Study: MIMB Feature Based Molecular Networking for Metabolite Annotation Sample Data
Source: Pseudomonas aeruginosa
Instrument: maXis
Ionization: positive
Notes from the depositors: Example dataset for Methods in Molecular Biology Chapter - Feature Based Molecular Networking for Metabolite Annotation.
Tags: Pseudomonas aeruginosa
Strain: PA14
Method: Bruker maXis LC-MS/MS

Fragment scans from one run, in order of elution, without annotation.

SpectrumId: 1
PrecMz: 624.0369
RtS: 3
mz: [331.9547, 393.9660, 415.9740, 455.9900, 475.9935, 477.9883, 540.0073, 558.0143, 622.0286]
ab: [2, 3, 2, 3, 4, 6, 12, 5, 100]

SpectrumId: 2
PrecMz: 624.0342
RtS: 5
mz: [331.9524, 393.9726, 455.9879, 475.9928, 477.9895, 540.0082, 558.0179, 622.0282, 624.0377]
ab: [2, 4, 2, 3, 5, 13, 4, 100, 2]

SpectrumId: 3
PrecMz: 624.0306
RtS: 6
mz: [331.9549, 393.9750, 415.9736, 455.9879, 475.9922, 477.9890, 540.0063, 558.0198, 622.0287, 624.0340]
ab: [2, 4, 2, 3, 3, 5, 11, 4, 100, 3]

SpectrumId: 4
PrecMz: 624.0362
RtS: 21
mz: [269.9362, 290.9310, 331.9541, 351.9602, 393.9734, 415.9736, 455.9856, 475.9962, 477.9893, 540.0049, 558.0157, 622.0283, 624.0351]
ab: [2, 2, 2, 2, 3, 3, 3, 2, 5, 16, 6, 100, 3]

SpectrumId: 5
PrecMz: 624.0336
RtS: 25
mz: [331.9548, 393.9695, 413.9761, 415.9762, 455.9894, 475.9936, 477.9926, 540.0081, 558.0178, 622.0291, 624.0363]
ab: [2, 3, 2, 3, 4, 3, 7, 13, 4, 100, 4]

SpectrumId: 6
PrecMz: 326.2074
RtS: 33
mz: [69.0743, 70.0668, 71.0696, 84.0477, 86.0988, 87.1003, 116.0705, 117.0758, 120.0676, 130.0871, 133.0562, 152.0335, 169.0989, 183.1145, 195.8995, 204.0811, 211.1445, 213.1236, 214.0418, 214.1273, 230.1161, 245.8783]
ab: [4, 58, 4, 3, 13, 3, 45, 3, 4, 3, 3, 4, 3, 5, 4, 3, 6, 100, 3, 11, 4, 3]

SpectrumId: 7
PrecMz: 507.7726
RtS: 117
mz: [70.0660, 213.1224, 215.1395, 217.1185, 218.1209, 230.1144, 261.0911, 266.1251, 314.1714, 315.1745, 328.6879, 342.1889, 351.1933, 363.1773, 399.7176, 400.2180, 448.2625, 474.2111, 475.2122, 476.2603, 499.2740, 507.7742]
ab: [12, 21, 12, 52, 9, 9, 10, 17, 100, 18, 17, 10, 14, 12, 12, 9, 10, 12, 9, 19, 13, 12]

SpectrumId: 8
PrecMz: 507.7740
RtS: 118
mz: [70.0669, 213.1230, 215.1398, 217.1183, 230.1146, 266.1240, 296.1626, 314.1701, 315.1731, 337.1913, 342.1859, 342.6875, 346.1535, 351.1925, 391.2076, 399.7204, 400.2217, 474.2132, 476.2660, 491.2394, 498.7650, 507.7706]
ab: [15, 14, 6, 55, 14, 11, 7, 100, 20, 10, 8, 9, 7, 9, 10, 7, 6, 13, 12, 6, 8, 9]

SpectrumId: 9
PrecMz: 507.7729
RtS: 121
mz: [70.0666, 217.1181, 218.1218, 266.1248, 296.1609, 314.1711, 315.1743, 328.1874, 328.6828, 337.1947, 342.1855, 351.1907, 351.6935, 363.1774, 399.7168, 473.2266, 474.2105, 476.2621, 491.2375, 498.7682, 499.2684, 507.7737]
ab: [8, 46, 4, 12, 8, 100, 15, 8, 7, 5, 8, 8, 4, 7, 8, 6, 12, 13, 6, 6, 4, 6]

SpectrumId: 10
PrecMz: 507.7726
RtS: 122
mz: [70.0662, 217.1177, 218.1212, 246.1217, 266.1247, 296.1619, 314.1706, 315.1743, 328.1882, 328.6835, 337.1938, 342.1858, 351.1907, 363.1790, 391.2037, 399.7169, 474.2097, 476.2615, 491.2374, 498.7685, 499.2700, 507.7696]
ab: [8, 52, 4, 4, 12, 6, 100, 18, 7, 7, 7, 8, 10, 8, 5, 10, 14, 13, 8, 8, 4, 5]

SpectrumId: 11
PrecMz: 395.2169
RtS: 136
mz: [70.0667, 110.0714, 155.0927, 181.0970, 183.0726, 183.1491, 199.1086, 209.0932, 217.1183, 225.1391, 229.1549, 230.1587, 235.1196, 238.1224, 249.0986, 266.1216, 267.1235, 296.1623, 314.1711, 315.1758, 351.2036, 363.1786]
ab: [44, 32, 34, 8, 8, 31, 10, 7, 45, 16, 100, 9, 10, 11, 19, 92, 10, 11, 30, 9, 32, 12]

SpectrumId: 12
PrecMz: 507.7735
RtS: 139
mz: [70.0663, 110.0716, 213.1233, 217.1178, 229.1539, 266.1250, 296.1607, 314.1706, 315.1733, 328.1920, 337.1962, 342.1862, 351.1913, 363.1795, 390.7144, 392.1663, 399.7197, 474.2123, 476.2609, 491.2329, 498.7688, 507.7736]
ab: [11, 5, 6, 63, 5, 11, 5, 100, 17, 9, 6, 7, 8, 8, 5, 5, 9, 15, 13, 6, 7, 6]

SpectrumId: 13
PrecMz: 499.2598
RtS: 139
mz: [70.0667, 86.0968, 201.1368, 213.1218, 215.1379, 217.1187, 229.1328, 243.1339, 244.1262, 257.1308, 259.0965, 296.1612, 302.1397, 314.1703, 315.1756, 328.6811, 329.1830, 346.1543, 446.2165, 474.2100, 475.2153, 490.7560]
ab: [17, 9, 10, 10, 9, 77, 12, 14, 10, 30, 9, 17, 19, 100, 24, 19, 9, 17, 21, 62, 16, 9]

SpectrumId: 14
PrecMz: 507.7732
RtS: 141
mz: [70.0668, 181.0975, 213.1226, 217.1165, 229.1553, 243.1328, 245.0955, 263.1405, 300.1344, 310.1778, 314.1721, 315.1707, 328.1658, 328.1867, 329.1714, 337.1982, 363.1792, 392.1630, 399.7171, 443.2324, 474.2083, 476.2615]
ab: [14, 14, 12, 29, 25, 15, 26, 15, 13, 18, 100, 31, 11, 11, 10, 11, 12, 31, 11, 18, 14, 19]

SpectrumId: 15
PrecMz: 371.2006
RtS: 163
mz: [70.0665, 116.0721, 120.0804, 127.0859, 133.0620, 155.0824, 156.0893, 183.1496, 186.1084, 188.1450, 213.0860, 217.1341, 229.1545, 230.1139, 231.1155, 240.1738, 245.1296, 252.1346, 263.1403, 285.1965, 337.2259, 365.2204]
ab: [46, 13, 57, 8, 9, 32, 6, 28, 7, 9, 28, 35, 100, 32, 7, 9, 16, 22, 9, 6, 18, 16]

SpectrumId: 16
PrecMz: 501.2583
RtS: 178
mz: [70.0664, 86.0980, 120.0806, 133.0637, 183.1519, 213.0858, 213.1232, 229.1553, 230.1132, 231.1151, 240.1723, 245.1244, 252.1311, 261.1234, 269.1605, 337.2234, 365.2187, 366.2182, 409.1957, 476.2572]
ab: [6, 2, 3, 4, 6, 13, 3, 4, 100, 9, 2, 4, 3, 7, 3, 7, 6, 2, 2, 4]

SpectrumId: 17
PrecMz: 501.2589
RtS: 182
mz: [70.0666, 115.0867, 133.0612, 136.0743, 155.0816, 183.1492, 211.1449, 213.0865, 229.1535, 230.1129, 231.1158, 233.1287, 252.1346, 261.1253, 301.1913, 337.2239, 338.2290, 365.2190, 399.2010, 408.1911, 476.2530, 484.2950]
ab: [12, 2, 7, 4, 3, 4, 3, 19, 3, 100, 9, 2, 6, 4, 2, 9, 3, 15, 3, 3, 3, 2]

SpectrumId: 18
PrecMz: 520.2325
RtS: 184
mz: [136.0747, 391.6834, 392.1847, 394.1854, 394.6985, 430.1846, 430.6896, 438.7057, 462.7150, 463.2140, 464.2161, 475.7275, 476.2281, 476.7312, 497.7265, 502.7140, 511.7213, 512.2220, 512.7247, 513.2250, 513.7350, 520.2330]
ab: [3, 14, 6, 4, 6, 9, 4, 5, 4, 19, 5, 43, 21, 8, 4, 5, 65, 50, 17, 5, 7, 100]

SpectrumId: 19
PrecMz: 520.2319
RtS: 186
mz: [136.0751, 230.1117, 261.1236, 391.6838, 392.1838, 394.1946, 430.1877, 430.6974, 439.2089, 462.7233, 463.2129, 463.7138, 475.7284, 476.2298, 476.7279, 497.7212, 511.7184, 512.2217, 512.7217, 513.2310, 513.7334, 520.2319]
ab: [7, 10, 7, 17, 6, 10, 7, 4, 4, 10, 11, 10, 44, 24, 11, 9, 80, 51, 19, 7, 5, 100]

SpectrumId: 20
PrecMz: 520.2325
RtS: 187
mz: [136.0758, 229.1536, 244.1303, 391.6841, 392.6828, 394.1988, 394.6981, 415.1802, 430.1891, 430.6897, 454.2108, 463.2090, 475.7264, 476.2280, 476.7328, 497.7196, 511.7176, 512.2225, 512.7204, 513.2238, 514.2128, 520.2335]
ab: [7, 6, 5, 16, 6, 6, 7, 4, 7, 6, 6, 14, 53, 28, 8, 4, 67, 35, 20, 4, 6, 100]

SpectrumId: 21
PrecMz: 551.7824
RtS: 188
mz: [183.1481, 184.1062, 211.1431, 212.1045, 212.1472, 216.0969, 217.0836, 229.1544, 230.1103, 230.1584, 296.1252, 313.1445, 314.1368, 324.2279, 331.1654, 332.1458, 337.2223, 360.1912, 365.2198, 439.2933, 520.2349, 539.2045]
ab: [21, 13, 47, 25, 15, 20, 13, 100, 13, 19, 13, 14, 33, 39, 31, 18, 12, 29, 32, 17, 15, 20]

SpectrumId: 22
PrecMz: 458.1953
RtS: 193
mz: [70.0669, 72.0817, 84.0460, 115.0895, 120.0806, 127.0512, 157.1027, 184.1528, 202.0539, 209.9862, 212.1025, 222.1191, 226.1241, 229.1550, 230.1593, 238.1290, 295.1916, 306.7674, 354.1914, 360.1934, 384.6952, 453.2097]
ab: [31, 5, 7, 6, 12, 6, 5, 7, 17, 5, 5, 7, 6, 100, 8, 5, 7, 6, 6, 6, 5, 7]

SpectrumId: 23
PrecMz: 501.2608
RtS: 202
mz: [120.0806, 133.0599, 185.1653, 197.1302, 213.0917, 215.1409, 217.1312, 230.1128, 231.1180, 252.1361, 261.1219, 263.1453, 289.1570, 337.2252, 365.2184, 399.1221, 400.1076, 411.7416, 415.1929, 422.1250, 432.1828, 484.2957]
ab: [20, 11, 8, 12, 13, 9, 12, 100, 9, 11, 10, 12, 9, 28, 14, 9, 11, 9, 9, 9, 9, 9]

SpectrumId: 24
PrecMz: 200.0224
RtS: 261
mz: [70.0656, 72.9389, 82.9816, 84.9601, 90.9477, 98.9756, 104.9998, 115.0574, 116.9870, 118.9778, 119.9654, 125.0798, 132.9570, 138.0690, 142.9545, 150.9658, 152.0523, 156.9707, 169.0759, 173.9807, 189.0587, 197.0701]
ab: [5, 13, 5, 8, 7, 100, 5, 5, 16, 6, 8, 6, 6, 7, 7, 6, 10, 7, 13, 5, 5, 7]

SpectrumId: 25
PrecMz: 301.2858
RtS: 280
mz: [110.1065, 130.0655, 131.0688, 134.0593, 144.0454, 146.0617, 158.0604, 159.0674, 162.0556, 172.0767, 173.0801, 174.0556, 175.0609, 176.0704, 183.0693, 184.0741, 188.0731, 198.0919, 212.1060, 240.2310, 286.1788, 287.1831]
ab: [8, 9, 9, 8, 8, 17, 48, 57, 16, 29, 7, 12, 9, 28, 9, 33, 15, 40, 11, 20, 100, 29]

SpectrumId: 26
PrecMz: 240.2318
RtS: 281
mz: [98.9757, 130.0654, 158.0580, 159.0676, 160.0727, 168.0814, 172.0754, 173.0813, 184.0753, 185.0819, 186.0881, 198.0910]
ab: [18, 3, 4, 100, 5, 8, 33, 3, 52, 12, 5, 3]

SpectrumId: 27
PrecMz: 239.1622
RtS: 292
mz: [91.0565, 98.9761, 101.9518, 116.9863, 116.9991, 118.9212, 120.0432, 122.9497, 135.0831, 137.0350, 142.9557, 155.9978, 158.0593, 158.9751, 159.0682, 165.0789, 167.8639, 168.0850, 172.0726, 181.9680, 182.0719, 184.0762]
ab: [5, 100, 11, 7, 5, 9, 6, 6, 5, 5, 8, 6, 5, 6, 39, 8, 5, 10, 22, 6, 5, 9]

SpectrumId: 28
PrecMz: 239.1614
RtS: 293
mz: [56.9683, 97.9910, 98.9759, 99.9824, 113.0333, 116.9863, 118.9229, 120.9504, 122.9968, 128.9852, 130.0645, 137.0959, 146.0605, 158.9972, 159.0675, 160.9886, 172.0780, 174.9872, 184.0731, 193.0497, 193.0716, 194.0836]
ab: [5, 12, 100, 14, 5, 11, 5, 5, 19, 5, 8, 4, 5, 4, 52, 8, 11, 6, 4, 5, 4, 10]

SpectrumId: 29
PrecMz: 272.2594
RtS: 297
mz: [70.0684, 104.0535, 105.0354, 132.0444, 151.0058, 157.0842, 158.0600, 159.0726, 162.0560, 170.0605, 172.0747, 175.0618, 175.1017, 183.0680, 184.0752, 185.0804, 186.0518, 197.0845, 198.0914, 199.0939, 200.0717, 272.2571]
ab: [14, 7, 7, 7, 12, 8, 10, 18, 16, 8, 15, 17, 7, 21, 100, 25, 11, 8, 99, 17, 7, 8]

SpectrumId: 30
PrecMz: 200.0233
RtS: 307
mz: [57.9373, 72.9375, 85.9592, 87.9395, 91.0567, 98.9761, 102.9695, 103.0009, 103.0586, 109.0635, 114.9494, 117.0572, 120.9538, 121.0475, 122.9498, 138.9515, 140.9534, 147.9538, 168.0679, 169.0788, 170.1007, 179.0594]
ab: [5, 17, 7, 6, 5, 100, 8, 5, 6, 6, 7, 5, 9, 5, 14, 13, 6, 7, 18, 13, 5, 8]

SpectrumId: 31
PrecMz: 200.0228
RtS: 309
mz: [74.9327, 76.9281, 96.0522, 98.9757, 99.9860, 102.0304, 102.9987, 115.0558, 121.0309, 125.9742, 132.9583, 133.0015, 133.0325, 142.9533, 152.0101, 155.9718, 156.9608, 159.0904, 161.0924, 169.0761, 179.0587, 180.0658]
ab: [17, 7, 10, 100, 9, 6, 12, 9, 11, 5, 6, 5, 6, 20, 5, 6, 5, 6, 6, 17, 5, 7]

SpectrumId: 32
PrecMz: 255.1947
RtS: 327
mz: [74.9336, 91.0565, 95.0871, 98.9748, 104.0501, 110.0389, 116.9295, 132.9596, 133.0504, 139.0030, 141.0652, 146.0605, 147.0695, 158.0228, 158.9950, 159.0767, 161.0540, 174.0507, 175.0632, 186.0559, 188.0698, 199.9991]
ab: [5, 6, 5, 38, 5, 4, 6, 6, 4, 5, 4, 18, 24, 4, 4, 6, 7, 6, 100, 12, 16, 4]

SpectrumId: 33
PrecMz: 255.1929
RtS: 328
mz: [83.0835, 88.9982, 91.0567, 95.0863, 97.9905, 98.9762, 104.0517, 116.9855, 129.0585, 130.0635, 131.0227, 135.0098, 146.0585, 146.0844, 147.0692, 175.0625, 176.0684, 186.0572, 188.0691, 189.0781, 210.1233, 228.0325]
ab: [3, 3, 3, 6, 6, 19, 3, 5, 5, 3, 4, 3, 12, 3, 25, 100, 6, 5, 12, 4, 3, 3]

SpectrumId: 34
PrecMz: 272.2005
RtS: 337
mz: [130.0650, 158.0594, 159.0680, 160.0720, 168.0805, 172.0751, 173.0807, 184.0752, 185.0818, 186.0894, 198.0907, 270.1848, 272.2004]
ab: [3, 2, 86, 11, 7, 43, 8, 63, 25, 9, 4, 28, 100]

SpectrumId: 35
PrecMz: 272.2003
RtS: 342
mz: [104.0493, 130.0643, 145.0549, 156.0849, 158.0620, 159.0674, 160.0740, 167.0732, 168.0811, 172.0745, 173.0811, 175.0610, 183.0688, 184.0753, 185.0815, 186.0899, 188.0699, 198.0927, 200.1073, 212.1075, 270.1846, 272.2003]
ab: [2, 3, 2, 2, 4, 100, 12, 3, 13, 47, 14, 8, 2, 76, 33, 11, 3, 7, 4, 3, 37, 93]

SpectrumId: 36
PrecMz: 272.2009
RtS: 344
mz: [120.0428, 120.0795, 121.0438, 129.0701, 147.0497, 158.0631, 159.0682, 160.0717, 161.0723, 162.0567, 168.0814, 172.0752, 173.0796, 175.0633, 184.0746, 185.0818, 186.0896, 189.0827, 198.0916, 200.1059, 270.1844, 272.1991]
ab: [2, 2, 2, 2, 2, 2, 83, 16, 2, 2, 10, 51, 13, 9, 65, 28, 12, 2, 4, 4, 30, 100]

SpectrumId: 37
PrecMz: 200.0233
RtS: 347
mz: [84.9607, 98.9761, 111.9858, 115.9797, 116.9859, 117.9206, 124.1145, 131.0863, 132.9581, 142.9546, 143.9969, 149.0599, 153.1050, 158.0122, 159.0043, 159.0737, 160.9863, 161.0302, 169.0777, 169.1353, 175.1423, 197.0708]
ab: [6, 100, 5, 5, 9, 8, 7, 5, 8, 9, 12, 5, 5, 5, 6, 5, 6, 5, 6, 6, 6, 26]

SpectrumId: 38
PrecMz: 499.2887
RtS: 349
mz: [169.0479, 173.0806, 183.0978, 184.1043, 187.0573, 206.0416, 211.1302, 233.1193, 243.0227, 257.1201, 261.0351, 278.9233, 296.2971, 329.1586, 330.1623, 353.2304, 354.2300, 357.1926, 358.1991, 418.0587, 497.2771, 499.2871]
ab: [6, 9, 27, 6, 6, 10, 12, 5, 5, 7, 6, 6, 10, 17, 9, 44, 6, 24, 5, 5, 7, 100]

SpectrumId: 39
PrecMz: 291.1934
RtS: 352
mz: [69.0732, 111.0272, 120.0482, 130.0652, 144.0453, 147.0686, 158.0603, 159.0674, 160.0742, 162.0551, 172.0742, 175.0598, 179.1082, 183.0668, 184.0766, 186.0893, 188.0707, 196.0759, 198.0908, 211.0965, 288.1961, 289.2020]
ab: [8, 8, 10, 17, 13, 26, 13, 100, 11, 12, 25, 28, 7, 13, 8, 21, 10, 18, 9, 8, 47, 9]

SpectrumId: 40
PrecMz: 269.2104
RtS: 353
mz: [80.9491, 83.0934, 98.9839, 125.0963, 130.0643, 137.0021, 138.0246, 147.0761, 149.0933, 158.0637, 159.0679, 160.0777, 162.0547, 168.0818, 172.0758, 173.0768, 175.0615, 183.0757, 184.0756, 185.0821, 186.0903, 198.0927]
ab: [4, 3, 8, 5, 8, 3, 3, 6, 4, 5, 90, 10, 3, 25, 60, 7, 14, 4, 100, 40, 22, 8]

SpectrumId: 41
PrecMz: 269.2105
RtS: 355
mz: [74.9322, 97.1013, 124.0889, 130.0659, 140.9960, 142.0542, 145.0629, 146.0613, 158.0603, 158.9018, 159.0680, 159.1040, 160.0788, 166.0747, 168.0796, 172.0761, 173.0859, 175.0101, 184.0745, 185.0829, 214.1268, 254.8833]
ab: [5, 4, 5, 5, 5, 5, 7, 12, 7, 4, 100, 7, 15, 5, 20, 54, 11, 4, 79, 33, 8, 5]

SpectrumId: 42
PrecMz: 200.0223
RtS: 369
mz: [70.0670, 72.9383, 74.9296, 76.9296, 81.0057, 84.9616, 96.9957, 98.9756, 101.9490, 105.0629, 115.0554, 116.9907, 126.0428, 132.9577, 134.9987, 142.0673, 152.0510, 156.9638, 159.9390, 169.0745, 179.0616, 197.0719]
ab: [8, 6, 6, 6, 6, 11, 5, 100, 11, 6, 7, 6, 7, 17, 6, 5, 6, 9, 7, 18, 11, 8]

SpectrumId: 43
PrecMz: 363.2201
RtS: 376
mz: [71.0876, 73.0292, 77.0070, 86.9959, 105.0010, 105.0343, 105.0472, 106.9990, 120.1035, 123.0247, 128.9978, 131.0838, 135.1250, 141.9926, 153.1310, 163.0757, 171.0383, 177.0232, 203.0590, 227.1487, 253.1092, 265.2672]
ab: [9, 15, 8, 3, 100, 9, 5, 10, 3, 4, 3, 4, 4, 3, 3, 13, 3, 7, 3, 3, 3, 3]

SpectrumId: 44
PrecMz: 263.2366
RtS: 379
mz: [95.0859, 98.9766, 101.9507, 117.0016, 130.0656, 131.0694, 133.0522, 136.0625, 146.0598, 147.0678, 148.0707, 159.0695, 161.0483, 162.0616, 174.0543, 175.0627, 176.0680, 188.0698, 189.0752, 202.0855, 260.1641, 261.1672]
ab: [3, 25, 3, 3, 5, 3, 4, 3, 13, 32, 4, 3, 2, 4, 2, 100, 18, 28, 7, 3, 83, 13]

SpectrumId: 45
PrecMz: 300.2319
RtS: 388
mz: [145.0516, 158.0603, 159.0680, 160.0728, 168.0807, 172.0750, 173.0808, 184.0749, 185.0819, 186.0896, 187.0935, 198.0912, 298.2163, 300.2315]
ab: [2, 1, 72, 10, 7, 38, 8, 51, 31, 11, 2, 7, 50, 100]

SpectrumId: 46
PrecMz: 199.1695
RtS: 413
mz: [84.9609, 91.0574, 95.0657, 97.9916, 98.9760, 99.9767, 100.9709, 101.9501, 107.0571, 116.0729, 116.9858, 117.0714, 121.1081, 125.0395, 128.9656, 132.9609, 142.9595, 159.0963, 160.9923, 168.0665, 169.0825, 170.0803]
ab: [5, 5, 8, 5, 100, 6, 6, 9, 7, 5, 22, 8, 6, 5, 5, 8, 18, 9, 5, 19, 5, 5]

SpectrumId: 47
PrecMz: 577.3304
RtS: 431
mz: [83.0505, 104.9926, 149.0193, 158.9057, 170.0841, 186.0208, 224.9427, 233.1135, 261.1482, 312.9390, 321.1765, 321.2823, 379.1698, 380.1734, 407.2046, 408.2044, 427.8660, 475.1836, 506.2852, 549.9088, 575.4773, 577.3339]
ab: [3, 7, 5, 3, 3, 3, 3, 11, 6, 3, 3, 3, 100, 17, 29, 5, 3, 3, 3, 3, 4, 16]

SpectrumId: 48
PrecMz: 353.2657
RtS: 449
mz: [98.9845, 109.0305, 112.0597, 120.0003, 135.0027, 159.0680, 172.0758, 173.0808, 185.0838, 186.0932, 207.9293, 210.0644, 214.1133, 221.1855, 230.1389, 257.1112, 270.1875, 272.1992, 293.1780, 294.1760, 295.1972, 296.2941]
ab: [9, 12, 9, 7, 7, 38, 100, 13, 14, 21, 9, 7, 9, 8, 7, 9, 7, 7, 19, 8, 12, 12]

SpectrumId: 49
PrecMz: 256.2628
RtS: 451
mz: [72.0818, 95.0859, 98.9767, 116.9839, 123.0633, 130.0660, 130.1302, 133.0506, 144.9703, 146.0604, 147.0675, 152.9125, 159.0653, 173.0188, 175.0622, 176.0677, 184.0746, 186.0559, 188.0730, 189.0788, 191.0598, 256.2650]
ab: [3, 2, 17, 2, 3, 6, 4, 4, 4, 19, 26, 3, 4, 2, 100, 7, 3, 8, 9, 7, 2, 10]

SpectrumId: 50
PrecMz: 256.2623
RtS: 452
mz: [88.0770, 97.9917, 112.9898, 116.9882, 118.0666, 130.0609, 139.0091, 146.0605, 147.0674, 148.0689, 161.0487, 162.0550, 173.0936, 175.0625, 175.0890, 176.0676, 186.0559, 187.0631, 188.0713, 198.1314, 201.0766, 256.2617]
ab: [3, 3, 3, 3, 7, 5, 3, 19, 29, 3, 7, 8, 3, 100, 5, 8, 20, 8, 20, 3, 3, 7]

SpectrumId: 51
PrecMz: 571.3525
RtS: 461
mz: [296.1665, 301.0959, 313.0978, 314.1026, 327.1130, 329.0948, 339.1125, 340.1212, 411.2104, 412.2165, 423.2102, 424.2165, 425.2188, 427.1934, 437.2178, 438.2296, 451.2303, 465.2552, 535.3256, 553.3447, 554.3521, 571.3517]
ab: [13, 18, 45, 25, 9, 12, 16, 12, 58, 23, 14, 16, 12, 13, 16, 11, 13, 28, 24, 100, 15, 17]

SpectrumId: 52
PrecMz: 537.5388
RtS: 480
mz: [102.0939, 190.0733, 215.1418, 251.0505, 281.2955, 281.3321, 282.2809, 283.2806, 299.3059, 300.3093, 350.0630, 363.1714, 419.1642, 438.9872, 441.2283, 453.3696, 459.1235, 497.2769, 498.2891, 503.2951, 518.9976, 519.8800]
ab: [11, 6, 6, 14, 34, 6, 100, 23, 25, 15, 6, 11, 7, 7, 7, 6, 7, 37, 20, 6, 6, 6]

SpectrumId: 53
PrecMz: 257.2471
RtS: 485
mz: [98.9767, 98.9887, 104.0514, 130.0640, 146.0603, 147.0665, 161.0474, 172.0757, 175.0623, 176.0690, 177.0730, 186.0556, 188.0717, 189.0703]
ab: [4, 2, 7, 3, 15, 17, 3, 2, 100, 9, 3, 8, 18, 4]

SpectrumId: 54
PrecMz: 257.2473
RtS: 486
mz: [71.0881, 93.0589, 93.0708, 98.9758, 104.0470, 132.0427, 135.1171, 144.0844, 146.0591, 147.0686, 148.0765, 154.9713, 174.0552, 175.0625, 176.0689, 185.9651, 186.0523, 188.0702, 189.0746, 190.0839, 199.0679, 202.0837]
ab: [3, 3, 3, 4, 2, 4, 5, 3, 17, 14, 5, 2, 5, 100, 7, 2, 4, 17, 6, 3, 3, 6]

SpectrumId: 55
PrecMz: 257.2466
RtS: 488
mz: [83.0490, 92.0614, 98.9761, 104.0529, 118.0672, 119.0756, 130.0672, 133.0524, 144.0258, 146.0634, 147.0676, 158.0607, 161.0494, 162.0688, 175.0628, 176.0658, 184.0773, 186.0529, 187.0570, 188.0710, 189.0791, 202.0818]
ab: [3, 2, 3, 7, 9, 3, 3, 2, 3, 9, 22, 3, 3, 3, 100, 7, 2, 18, 5, 29, 4, 3]

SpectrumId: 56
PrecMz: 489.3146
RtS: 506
mz: [81.0711, 251.0454, 254.2482, 265.0626, 291.1121, 307.1072, 321.1245, 322.1323, 329.0874, 363.1726, 364.1804, 377.1884, 378.1917, 379.1906, 384.1646, 419.2340, 420.2379, 421.2524, 433.2494, 486.3837, 487.3709, 489.3133]
ab: [5, 21, 6, 21, 6, 37, 38, 7, 7, 100, 17, 46, 28, 5, 7, 34, 16, 6, 18, 7, 8, 8]

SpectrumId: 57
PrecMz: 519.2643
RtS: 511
mz: [71.0842, 133.0831, 135.0014, 161.0222, 171.0988, 191.0272, 194.0574, 213.1055, 215.1168, 226.9020, 236.9622, 248.8841, 278.0696, 307.1096, 308.1185, 322.2457, 327.0255, 343.9540, 363.1652, 454.2851, 517.4380, 519.2598]
ab: [5, 5, 7, 6, 6, 6, 4, 5, 4, 5, 6, 4, 5, 5, 6, 4, 5, 5, 10, 5, 7, 100]

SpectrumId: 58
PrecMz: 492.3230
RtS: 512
mz: [112.9899, 134.9951, 155.0649, 240.2269, 246.0310, 251.0475, 263.1278, 267.0623, 276.9469, 307.1074, 308.1109, 321.1262, 363.1716, 364.1776, 365.1602, 365.1816, 377.1880, 378.1891, 396.2685, 419.2341, 441.2122, 475.2917]
ab: [7, 6, 6, 8, 6, 37, 9, 8, 6, 51, 7, 10, 100, 25, 7, 11, 14, 7, 7, 23, 8, 9]

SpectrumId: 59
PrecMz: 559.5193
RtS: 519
mz: [123.1175, 124.0923, 157.0931, 164.9295, 177.0134, 184.8911, 189.1087, 203.0076, 229.1802, 231.9937, 252.9597, 273.1822, 302.1642, 323.1571, 337.1156, 406.2657, 413.8340, 442.2195, 519.2546, 520.2795, 526.9285, 559.5169]
ab: [7, 5, 8, 5, 6, 7, 5, 5, 4, 5, 5, 6, 4, 5, 5, 4, 5, 4, 9, 7, 7, 100]

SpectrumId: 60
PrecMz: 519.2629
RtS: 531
mz: [80.9478, 107.0497, 118.0798, 135.1161, 138.0545, 155.0630, 211.0852, 217.1019, 235.1140, 241.1124, 245.1773, 260.1748, 303.9643, 307.1061, 313.2753, 323.1646, 421.2483, 447.0388, 459.0825, 483.4175, 494.2327, 519.2608]
ab: [2, 4, 3, 3, 3, 3, 3, 3, 3, 3, 3, 3, 3, 6, 9, 4, 3, 4, 3, 4, 3, 100]

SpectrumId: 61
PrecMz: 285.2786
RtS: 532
mz: [83.0877, 111.0503, 133.1041, 135.1178, 138.0947, 146.0606, 147.0454, 147.0659, 169.1248, 174.0573, 175.0621, 176.0674, 181.9104, 186.0551, 187.0599, 188.0711, 189.0743, 198.0930, 200.0744, 202.0874, 281.2954, 282.2964]
ab: [3, 4, 4, 4, 3, 23, 4, 12, 3, 8, 100, 7, 3, 76, 8, 25, 7, 4, 6, 12, 4, 4]

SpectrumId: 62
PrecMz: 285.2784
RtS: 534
mz: [116.0713, 130.0688, 132.0412, 146.0602, 147.0682, 148.0860, 149.1202, 174.0548, 175.0616, 176.0654, 184.0722, 184.1660, 186.0541, 187.0595, 188.0700, 189.0805, 191.0795, 200.0689, 201.0760, 201.8762, 202.0896, 218.1449]
ab: [6, 4, 4, 31, 23, 5, 5, 9, 99, 12, 5, 4, 100, 14, 35, 7, 4, 12, 5, 7, 7, 4]

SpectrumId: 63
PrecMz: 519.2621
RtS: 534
mz: [93.0322, 139.0270, 173.0973, 184.8908, 194.1296, 206.9090, 214.9665, 222.9096, 229.1843, 239.0143, 242.0569, 251.0441, 255.1925, 274.9906, 307.1128, 337.2049, 342.1023, 386.1017, 512.1266, 515.4000, 517.2244, 519.2642]
ab: [3, 3, 3, 5, 3, 4, 3, 3, 4, 3, 3, 3, 3, 3, 12, 3, 4, 3, 3, 4, 3, 100]
